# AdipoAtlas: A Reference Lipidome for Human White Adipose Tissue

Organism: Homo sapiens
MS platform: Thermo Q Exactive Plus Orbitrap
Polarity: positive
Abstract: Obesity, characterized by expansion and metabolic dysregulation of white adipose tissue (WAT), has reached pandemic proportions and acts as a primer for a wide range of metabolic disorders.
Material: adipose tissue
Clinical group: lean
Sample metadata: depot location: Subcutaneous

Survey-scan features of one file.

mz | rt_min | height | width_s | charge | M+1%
212.077 | 0.43 | 7.7e5 | 2 | 1 | 13
225.043 | 0.44 | 4.3e6 | 7 | - | -
126.023 | 0.44 | 1.7e6 | 5 | - | -
215.095 | 0.44 | 6.5e5 | 5 | 1 | 12
214.085 | 0.44 | 1.6e6 | 7 | - | -
125.096 | 0.44 | 7.2e5 | 6 | - | -
115.076 | 0.44 | 7.0e5 | 5 | - | -
101.097 | 0.45 | 1.3e6 | 6 | - | -
101.060 | 0.45 | 6.0e5 | 3 | - | -
170.027 | 0.47 | 1.3e6 | 4 | - | -
160.023 | 0.48 | 2.0e6 | 3 | - | -
214.085 | 0.49 | 2.2e6 | 2 | - | -
217.089 | 0.49 | 1.9e6 | 31 | - | -
215.087 | 0.49 | 1.1e6 | 24 | - | -
140.996 | 0.49 | 1.1e6 | 3 | - | -
259.147 | 0.50 | 2.3e6 | 2 | 1 | 11
102.128 | 0.50 | 2.1e6 | 2 | - | -
171.186 | 0.50 | 1.5e6 | 2 | - | -
113.108 | 0.50 | 1.1e6 | 2 | - | -
214.096 | 0.50 | 1.1e6 | 16 | 1 | 14
100.113 | 0.50 | 9.8e5 | 2 | - | -
115.123 | 0.50 | 9.5e5 | 2 | - | -
145.170 | 0.50 | 8.1e5 | 2 | - | -
116.107 | 0.50 | 6.5e5 | 2 | - | -
173.201 | 0.50 | 6.4e5 | 2 | - | -
143.154 | 0.50 | 6.3e5 | 2 | - | -
100.076 | 0.51 | 5.0e6 | 4 | - | -
102.092 | 0.54 | 2.7e6 | 4 | - | -
125.986 | 0.54 | 1.5e6 | 5 | - | -
118.065 | 0.55 | 2.2e6 | 12 | - | -
159.030 | 0.55 | 6.7e5 | 6 | - | -
102.092 | 0.57 | 2.7e6 | 2 | - | -
100.076 | 0.57 | 5.8e6 | 6 | - | -
102.092 | 0.63 | 2.6e6 | 6 | - | -
210.058 | 0.63 | 1.5e6 | 56 | - | -
167.013 | 0.63 | 9.4e5 | 23 | 1 | 7
125.986 | 0.70 | 1.6e6 | 4 | - | -
288.922 | 0.71 | 5.9e5 | 23 | - | -
141.000 | 0.74 | 3.0e6 | 6 | - | -
100.076 | 0.75 | 5.6e6 | 6 | - | -
214.084 | 0.75 | 7.3e5 | 13 | - | -
118.065 | 0.76 | 2.3e6 | 81 | - | -
103.956 | 0.76 | 1.2e6 | 13 | - | -
146.980 | 0.78 | 4.2e6 | 8 | - | -
105.954 | 0.78 | 5.9e5 | 7 | - | -
114.092 | 0.79 | 7.4e5 | 4 | - | -
214.095 | 0.80 | 8.1e5 | 15 | - | -
220.935 | 0.81 | 5.4e5 | 22 | 1 | 5
100.076 | 0.82 | 5.9e6 | 2 | 1 | 9
199.189 | 0.82 | 1.1e6 | 3 | - | -
125.986 | 0.82 | 1.6e6 | 4 | - | -
102.092 | 0.84 | 1.9e6 | 4 | - | -
214.095 | 0.89 | 5.9e5 | 6 | - | -
498.310 | 0.95 | 5.3e6 | 9 | 3 | 81
512.986 | 0.95 | 4.8e6 | 8 | 3 | 71
591.346 | 0.95 | 2.2e6 | 7 | 2 | 55
439.608 | 0.95 | 1.9e6 | 8 | 3 | 66
455.936 | 0.95 | 1.7e6 | 6 | 3 | 58
571.687 | 0.95 | 1.2e6 | 7 | - | -
477.959 | 0.95 | 9.3e5 | 5 | - | -
563.848 | 0.95 | 9.1e5 | 8 | - | -
573.833 | 0.95 | 8.3e5 | 9 | - | -
441.754 | 0.95 | 7.2e5 | 8 | - | -
483.635 | 0.95 | 5.7e6 | 8 | 3 | 68
452.278 | 0.95 | 5.3e6 | 8 | - | -
454.284 | 0.95 | 3.6e6 | 7 | 3 | 68
408.251 | 0.95 | 3.0e6 | 8 | - | -
459.267 | 0.95 | 2.8e6 | 8 | 2 | 35
437.254 | 0.95 | 2.0e6 | 8 | 2 | 44
613.359 | 0.95 | 1.8e6 | 6 | 2 | 66
454.755 | 0.95 | 1.7e6 | 5 | - | -
421.751 | 0.95 | 1.3e6 | 7 | - | -
335.685 | 0.95 | 1.3e6 | 8 | - | -
393.228 | 0.95 | 1.1e6 | 9 | - | -
551.820 | 0.95 | 1.1e6 | 7 | - | -
595.846 | 0.95 | 1.0e6 | 7 | - | -
364.225 | 0.95 | 9.9e5 | 10 | - | -
206.894 | 0.95 | 9.2e5 | 4 | - | -
465.778 | 0.95 | 8.5e5 | 10 | 2 | 86
386.740 | 0.95 | 7.7e5 | 5 | - | -
488.270 | 0.95 | 7.0e5 | 5 | - | -
718.913 | 0.95 | 6.7e5 | 3 | - | -
362.210 | 0.95 | 6.4e5 | 7 | - | -
636.344 | 0.95 | 6.4e5 | 9 | - | -
361.169 | 0.96 | 4.7e6 | 8 | - | -
564.821 | 0.96 | 3.5e6 | 5 | 2 | 69
630.860 | 0.96 | 3.3e6 | 4 | 2 | 61
503.294 | 0.96 | 3.1e6 | 7 | 2 | 49
488.872 | 0.96 | 3.0e6 | 4 | - | -
547.320 | 0.96 | 2.8e6 | 6 | - | -
520.795 | 0.96 | 2.8e6 | 5 | 2 | 53
236.072 | 0.96 | 2.6e6 | 8 | - | -
481.281 | 0.96 | 2.5e6 | 10 | 2 | 49
401.724 | 0.96 | 2.4e6 | 5 | 2 | 34
624.847 | 0.96 | 1.8e6 | 4 | - | -
284.910 | 0.96 | 1.8e6 | 4 | - | -
499.962 | 0.96 | 1.7e6 | 5 | 3 | 77
118.087 | 0.96 | 1.7e6 | 11 | - | -
422.882 | 0.96 | 1.6e6 | 4 | - | -
514.637 | 0.96 | 1.6e6 | 5 | 3 | 73
657.385 | 0.96 | 1.4e6 | 6 | 2 | 62
132.077 | 0.96 | 1.3e6 | 11 | - | -
509.312 | 0.96 | 1.3e6 | 7 | 2 | 86
692.834 | 0.96 | 1.3e6 | 3 | - | -
441.260 | 0.96 | 1.3e6 | 5 | - | -
243.942 | 0.96 | 1.3e6 | 5 | - | -
567.299 | 0.96 | 1.1e6 | 3 | - | -
107.967 | 0.96 | 1.1e6 | 6 | - | -
696.899 | 0.96 | 1.1e6 | 6 | 2 | 92
412.746 | 0.96 | 1.1e6 | 8 | - | -
302.196 | 0.96 | 1.0e6 | 9 | - | -
443.764 | 0.96 | 1.0e6 | 8 | - | -
410.856 | 0.96 | 9.9e5 | 4 | - | -
531.817 | 0.96 | 9.8e5 | 7 | 2 | 94
439.732 | 0.96 | 9.7e5 | 5 | - | -
529.313 | 0.96 | 9.7e5 | 5 | 3 | 120
710.417 | 0.96 | 9.1e5 | 7 | - | -
463.768 | 0.96 | 8.7e5 | 6 | - | -
549.798 | 0.96 | 8.7e5 | 6 | - | -
417.719 | 0.96 | 8.6e5 | 4 | - | -
509.804 | 0.96 | 8.3e5 | 4 | - | -
546.831 | 0.96 | 8.1e5 | 3 | - | -
679.397 | 0.96 | 8.1e5 | 8 | - | -
615.837 | 0.96 | 8.1e5 | 3 | - | -
554.328 | 0.96 | 7.9e5 | 9 | - | -
342.869 | 0.96 | 7.7e5 | 3 | - | -
760.822 | 0.96 | 7.2e5 | 5 | - | -
221.170 | 0.96 | 7.2e5 | 10 | - | -
317.143 | 0.97 | 5.7e6 | 9 | - | -
468.959 | 0.97 | 5.2e6 | 7 | 3 | 71
566.889 | 0.97 | 5.2e6 | 4 | - | -
273.117 | 0.97 | 5.2e6 | 8 | - | -
420.885 | 0.97 | 5.1e6 | 4 | - | -
352.897 | 0.97 | 5.1e6 | 5 | - | -
586.834 | 0.97 | 4.6e6 | 5 | 2 | 53
155.054 | 0.97 | 4.4e6 | 10 | - | -
430.265 | 0.97 | 4.3e6 | 8 | 2 | 41
608.847 | 0.97 | 3.4e6 | 5 | 2 | 72
527.661 | 0.97 | 3.3e6 | 8 | 3 | 77
542.808 | 0.97 | 3.2e6 | 5 | 2 | 66
185.065 | 0.97 | 3.1e6 | 10 | - | -
525.307 | 0.97 | 2.8e6 | 7 | 2 | 48
634.876 | 0.97 | 2.8e6 | 4 | 2 | 54
716.435 | 0.97 | 2.7e6 | 7 | 2 | 71
405.196 | 0.97 | 2.6e6 | 6 | - | -
542.336 | 0.97 | 2.6e6 | 8 | 3 | 75
498.782 | 0.97 | 2.5e6 | 5 | 2 | 58
569.333 | 0.97 | 2.5e6 | 8 | 2 | 53
652.873 | 0.97 | 2.5e6 | 5 | 2 | 66
470.611 | 0.97 | 2.4e6 | 4 | 3 | 78
702.863 | 0.97 | 2.1e6 | 4 | - | -
556.860 | 0.97 | 2.1e6 | 5 | - | -
415.241 | 0.97 | 2.1e6 | 8 | 2 | 28
476.769 | 0.97 | 2.0e6 | 5 | 2 | 50
346.222 | 0.97 | 2.0e6 | 7 | - | -
481.262 | 0.97 | 1.9e6 | 6 | - | -
738.448 | 0.97 | 1.8e6 | 6 | 2 | 66
354.894 | 0.97 | 1.8e6 | 4 | - | -
674.886 | 0.97 | 1.7e6 | 5 | 2 | 62
484.303 | 0.97 | 1.7e6 | 8 | 3 | 47
411.234 | 0.97 | 1.6e6 | 8 | - | -
578.338 | 0.97 | 1.5e6 | 9 | - | -
323.181 | 0.97 | 1.5e6 | 11 | - | -
622.364 | 0.97 | 1.5e6 | 7 | - | -
557.012 | 0.97 | 1.4e6 | 7 | 3 | 95
229.091 | 0.97 | 1.4e6 | 8 | - | -
337.700 | 0.97 | 1.4e6 | 4 | - | -
432.742 | 0.97 | 1.3e6 | 4 | - | -
770.850 | 0.97 | 1.3e6 | 4 | - | -
653.415 | 0.97 | 1.1e6 | 9 | - | -
507.794 | 0.97 | 1.1e6 | 7 | 2 | 52
451.215 | 0.97 | 1.1e6 | 7 | - | -
523.273 | 0.97 | 1.0e6 | 3 | - | -
529.807 | 0.97 | 9.8e5 | 8 | - | -
527.785 | 0.97 | 9.7e5 | 4 | - | -
505.772 | 0.97 | 9.5e5 | 4 | - | -
461.745 | 0.97 | 9.4e5 | 4 | - | -
593.824 | 0.97 | 9.4e5 | 5 | - | -
350.196 | 0.97 | 8.7e5 | 10 | - | -
427.240 | 0.97 | 8.7e5 | 9 | - | -
485.781 | 0.97 | 8.5e5 | 9 | - | -
611.325 | 0.97 | 8.3e5 | 4 | - | -
134.118 | 0.97 | 8.3e5 | 9 | - | -
838.838 | 0.97 | 8.2e5 | 4 | - | -
617.859 | 0.97 | 8.1e5 | 5 | - | -
633.338 | 0.97 | 7.9e5 | 4 | - | -
571.811 | 0.97 | 7.7e5 | 5 | - | -
697.361 | 0.97 | 7.7e5 | 6 | - | -
356.223 | 0.97 | 7.4e5 | 7 | - | -
558.857 | 0.97 | 7.4e5 | 3 | - | -
575.843 | 0.97 | 7.3e5 | 3 | 2 | 98
450.262 | 0.97 | 7.3e5 | 10 | - | -
279.155 | 0.97 | 7.2e5 | 10 | - | -
412.853 | 0.97 | 6.8e5 | 2 | - | -
494.287 | 0.97 | 6.7e5 | 4 | - | -
592.317 | 0.97 | 6.3e5 | 10 | - | -
694.422 | 0.98 | 4.6e6 | 7 | 2 | 76
349.183 | 0.98 | 4.2e6 | 6 | - | -
136.048 | 0.98 | 3.7e6 | 9 | - | -
736.432 | 0.98 | 2.9e6 | 7 | 1 | 37
